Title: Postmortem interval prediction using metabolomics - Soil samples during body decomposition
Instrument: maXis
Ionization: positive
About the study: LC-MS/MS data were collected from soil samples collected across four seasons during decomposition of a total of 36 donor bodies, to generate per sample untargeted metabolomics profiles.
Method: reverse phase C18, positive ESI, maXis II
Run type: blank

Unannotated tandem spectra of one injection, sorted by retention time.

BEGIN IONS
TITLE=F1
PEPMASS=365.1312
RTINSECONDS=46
305.318 100
215.031 94
243.090 90
224.151 87
106.039 85
339.227 84
201.998 82
309.083 77
184.887 76
109.060 66
345.255 61
240.905 56
132.161 42
250.808 18
END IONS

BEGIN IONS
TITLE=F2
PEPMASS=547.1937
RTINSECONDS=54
337.106 100
338.107 18
233.077 14
339.113 4
END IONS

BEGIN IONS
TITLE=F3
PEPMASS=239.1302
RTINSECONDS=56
163.078 100
105.036 19
228.740 11
97.058 10
99.062 10
163.012 9
219.889 9
83.088 8
105.009 7
210.899 7
87.046 7
106.038 7
164.075 6
239.129 6
221.217 6
155.181 5
END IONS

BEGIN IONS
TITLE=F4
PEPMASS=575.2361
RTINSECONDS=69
365.135 100
337.106 87
261.112 40
338.112 22
366.140 19
233.076 8
233.061 5
234.084 4
END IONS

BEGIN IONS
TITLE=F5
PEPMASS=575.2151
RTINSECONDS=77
365.133 100
337.105 88
261.110 63
338.108 27
366.138 20
338.083 15
233.078 12
365.056 11
262.102 6
339.092 5
367.136 5
217.054 4
END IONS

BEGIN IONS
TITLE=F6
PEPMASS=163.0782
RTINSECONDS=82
105.036 100
105.019 42
106.410 11
END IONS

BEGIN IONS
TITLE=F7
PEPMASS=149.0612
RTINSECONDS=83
149.059 100
105.034 19
END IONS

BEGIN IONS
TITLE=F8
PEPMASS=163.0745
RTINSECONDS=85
163.076 100
105.032 22
END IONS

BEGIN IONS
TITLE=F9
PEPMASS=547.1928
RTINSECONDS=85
337.102 100
338.102 21
233.078 11
END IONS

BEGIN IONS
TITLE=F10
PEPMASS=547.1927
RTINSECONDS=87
337.105 100
338.109 19
233.074 11
END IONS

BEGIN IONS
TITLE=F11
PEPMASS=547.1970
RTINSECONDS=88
337.104 100
338.107 32
233.074 13
339.108 5
337.027 4
END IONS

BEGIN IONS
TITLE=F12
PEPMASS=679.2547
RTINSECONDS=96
365.134 100
337.102 63
366.139 18
338.105 8
367.147 4
END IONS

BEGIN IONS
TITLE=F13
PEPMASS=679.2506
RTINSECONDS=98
365.133 100
337.101 53
366.137 29
338.105 9
365.062 4
END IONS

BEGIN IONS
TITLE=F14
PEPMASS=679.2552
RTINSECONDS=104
365.135 100
337.104 52
366.141 15
338.102 8
367.142 6
365.034 5
END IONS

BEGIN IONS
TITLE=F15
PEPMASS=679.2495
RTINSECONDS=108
365.135 100
337.105 45
366.138 20
338.110 9
END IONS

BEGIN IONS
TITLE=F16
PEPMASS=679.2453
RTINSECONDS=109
365.132 100
337.102 45
366.139 24
338.106 12
367.139 5
338.075 5
END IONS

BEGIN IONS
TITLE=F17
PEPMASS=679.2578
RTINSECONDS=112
365.134 100
337.103 82
366.138 30
338.102 12
367.141 5
END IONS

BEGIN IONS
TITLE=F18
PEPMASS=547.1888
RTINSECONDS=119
337.101 100
338.104 21
233.078 20
END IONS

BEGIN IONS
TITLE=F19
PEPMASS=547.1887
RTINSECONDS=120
337.104 100
233.074 23
338.111 20
234.079 6
END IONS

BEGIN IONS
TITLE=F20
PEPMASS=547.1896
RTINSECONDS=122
337.103 100
338.103 20
233.076 10
END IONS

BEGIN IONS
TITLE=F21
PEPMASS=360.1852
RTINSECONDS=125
163.075 100
164.077 18
105.036 10
343.172 8
162.179 6
257.923 4
149.052 4
END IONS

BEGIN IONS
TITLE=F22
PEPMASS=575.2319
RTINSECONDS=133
337.104 100
365.134 100
261.114 33
233.078 20
366.135 17
338.103 10
262.102 6
263.094 6
365.045 6
261.027 5
261.051 4
387.467 4
263.121 4
END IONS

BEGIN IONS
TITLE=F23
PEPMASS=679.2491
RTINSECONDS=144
365.137 100
337.101 52
366.137 26
338.104 12
367.126 5
END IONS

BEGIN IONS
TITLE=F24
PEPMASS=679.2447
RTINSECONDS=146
365.135 100
337.104 61
366.139 21
338.088 11
338.108 10
END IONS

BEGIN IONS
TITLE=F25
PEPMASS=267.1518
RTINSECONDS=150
187.136 100
265.124 55
141.123 36
113.056 18
END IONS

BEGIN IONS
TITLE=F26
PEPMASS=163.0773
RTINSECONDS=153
163.074 100
105.034 7
152.044 5
146.990 3
END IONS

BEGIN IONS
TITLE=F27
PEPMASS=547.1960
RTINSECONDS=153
337.103 100
338.105 19
233.078 18
END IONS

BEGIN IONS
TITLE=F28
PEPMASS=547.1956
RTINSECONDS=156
337.104 100
338.108 20
233.075 14
339.107 5
END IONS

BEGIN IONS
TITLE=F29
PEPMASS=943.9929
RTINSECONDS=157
943.986 100
238.080 6
932.115 6
895.333 6
406.674 5
462.549 5
204.975 5
667.702 5
608.849 5
565.883 4
317.011 4
605.019 4
927.017 3
751.189 3
337.108 2
628.961 2
926.565 2
END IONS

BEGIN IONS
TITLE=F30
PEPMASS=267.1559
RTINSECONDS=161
215.037 100
108.040 76
END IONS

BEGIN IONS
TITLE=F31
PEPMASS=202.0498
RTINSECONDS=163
123.114 100
167.108 78
125.057 67
181.113 22
END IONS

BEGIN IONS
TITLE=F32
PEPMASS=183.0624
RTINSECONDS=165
183.061 100
159.967 22
113.952 14
121.060 11
141.935 9
97.964 8
165.093 7
131.975 6
END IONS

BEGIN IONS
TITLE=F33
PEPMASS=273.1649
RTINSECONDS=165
96.052 100
271.146 100
179.139 93
227.003 79
174.130 68
271.119 61
257.180 45
251.064 28
END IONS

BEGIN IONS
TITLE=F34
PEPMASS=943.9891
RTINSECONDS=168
944.001 100
399.222 7
424.491 7
223.099 5
657.927 5
940.990 5
731.149 4
291.138 4
679.000 4
677.961 4
626.974 4
906.293 3
350.062 3
599.211 3
661.350 2
923.042 2
901.942 2
632.868 1
END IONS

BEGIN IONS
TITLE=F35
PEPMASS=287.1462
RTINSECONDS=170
287.143 100
263.065 13
215.116 11
107.060 10
155.099 10
154.067 8
263.089 7
245.112 7
247.045 7
266.978 6
267.183 6
285.129 5
285.271 4
226.905 3
END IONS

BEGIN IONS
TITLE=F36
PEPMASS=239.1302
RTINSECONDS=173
163.075 100
109.100 24
239.131 22
99.084 16
159.065 15
105.029 13
117.095 12
95.089 11
126.104 10
164.080 10
181.046 10
223.111 9
END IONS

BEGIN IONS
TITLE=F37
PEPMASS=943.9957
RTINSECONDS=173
943.990 100
901.910 9
603.140 8
565.978 6
317.009 6
285.048 6
841.739 6
251.147 5
677.974 5
901.981 5
941.662 5
780.785 4
928.758 4
232.928 4
691.140 4
896.264 4
934.233 4
895.002 4
END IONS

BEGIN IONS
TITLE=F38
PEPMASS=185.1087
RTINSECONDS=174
185.111 100
148.069 25
168.073 24
167.115 12
163.089 11
END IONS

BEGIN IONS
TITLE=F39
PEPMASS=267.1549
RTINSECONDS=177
249.166 100
197.118 86
173.035 60
185.075 60
265.259 58
265.140 50
207.073 15
END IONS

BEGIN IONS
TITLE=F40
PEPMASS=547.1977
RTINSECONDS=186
337.103 100
338.109 17
233.075 11
339.114 4
END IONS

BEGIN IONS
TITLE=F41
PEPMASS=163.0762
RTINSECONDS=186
105.031 100
107.052 44
106.027 25
END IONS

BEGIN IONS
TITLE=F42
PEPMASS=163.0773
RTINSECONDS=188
163.075 100
105.013 11
105.037 4
END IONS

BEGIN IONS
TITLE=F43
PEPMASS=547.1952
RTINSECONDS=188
337.105 100
338.105 15
233.078 15
END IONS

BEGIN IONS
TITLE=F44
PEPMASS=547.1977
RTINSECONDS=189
337.104 100
338.107 19
233.078 15
END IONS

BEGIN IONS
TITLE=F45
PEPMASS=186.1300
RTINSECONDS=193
186.129 100
99.062 27
182.132 25
169.117 22
181.125 22
100.977 14
163.100 13
164.114 7
170.017 6
163.009 5
END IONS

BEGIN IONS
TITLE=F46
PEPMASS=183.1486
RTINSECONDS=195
183.147 100
156.138 67
157.141 14
159.956 11
179.111 8
97.970 7
135.121 7
125.045 7
162.010 5
161.087 4
162.104 4
159.918 4
131.952 4
160.196 3
END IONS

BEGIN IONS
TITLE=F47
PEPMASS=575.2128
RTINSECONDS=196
365.134 100
337.108 42
366.139 27
261.107 26
233.075 11
338.107 8
338.079 6
365.023 5
337.053 5
END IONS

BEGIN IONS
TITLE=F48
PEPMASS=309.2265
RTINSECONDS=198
117.092 100
175.136 35
193.135 31
205.119 20
269.284 20
231.127 18
285.098 18
245.044 17
221.034 16
307.129 16
100.060 16
176.133 16
115.073 14
167.072 14
263.006 13
215.036 11
293.214 11
215.016 10
END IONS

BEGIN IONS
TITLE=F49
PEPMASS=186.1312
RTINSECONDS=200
186.132 100
181.114 38
163.113 31
99.059 18
163.965 18
145.109 17
150.972 17
83.084 16
167.108 16
141.097 15
125.989 14
128.102 14
180.079 14
153.060 12
182.131 12
165.105 11
115.964 5
END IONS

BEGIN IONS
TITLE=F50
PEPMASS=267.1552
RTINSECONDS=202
267.153 100
246.930 11
250.096 10
97.055 9
263.065 9
169.995 9
250.232 8
245.054 8
227.072 7
265.128 7
233.153 7
195.001 7
265.226 5
249.143 3
END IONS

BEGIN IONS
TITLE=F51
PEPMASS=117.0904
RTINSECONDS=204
117.090 100
89.065 12
END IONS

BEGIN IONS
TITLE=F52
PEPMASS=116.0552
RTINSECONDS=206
116.052 100
93.011 27
89.056 26
87.045 9
END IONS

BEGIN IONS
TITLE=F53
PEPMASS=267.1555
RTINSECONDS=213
267.159 100
233.116 18
95.088 16
265.251 15
97.100 13
262.962 12
231.061 12
251.142 11
263.060 10
245.059 8
248.920 5
END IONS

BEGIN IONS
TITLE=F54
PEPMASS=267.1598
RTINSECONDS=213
211.114 100
249.149 62
265.239 57
97.103 51
185.048 45
221.088 37
228.052 37
239.988 34
226.006 32
227.128 32
209.120 29
END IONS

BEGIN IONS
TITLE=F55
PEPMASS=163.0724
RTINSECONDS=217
105.037 100
END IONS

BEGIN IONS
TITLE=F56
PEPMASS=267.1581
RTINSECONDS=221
267.155 100
250.139 18
265.134 16
203.131 11
209.119 11
244.018 5
END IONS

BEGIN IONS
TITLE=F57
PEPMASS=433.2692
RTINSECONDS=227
365.137 100
163.070 54
241.073 52
431.229 43
310.010 37
261.125 36
319.023 35
366.112 34
233.094 32
233.072 28
289.105 27
352.190 27
149.053 26
267.057 18
337.104 18
262.114 13
END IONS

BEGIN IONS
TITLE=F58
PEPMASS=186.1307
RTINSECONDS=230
163.116 100
181.127 33
163.093 27
145.078 13
141.100 11
75.029 10
162.106 10
170.086 9
105.028 9
127.094 8
109.068 8
181.952 7
164.115 6
169.080 6
94.988 5
END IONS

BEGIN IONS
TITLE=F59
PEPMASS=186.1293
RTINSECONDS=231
163.117 100
181.124 55
145.102 32
127.095 23
128.094 14
181.094 13
181.052 13
165.016 11
164.115 10
182.114 8
179.936 8
182.095 7
169.083 5
END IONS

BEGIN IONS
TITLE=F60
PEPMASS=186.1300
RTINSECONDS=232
186.127 100
163.113 97
181.124 33
164.125 18
127.081 14
179.990 12
145.106 12
146.102 10
182.125 9
168.141 8
179.912 7
157.015 5
END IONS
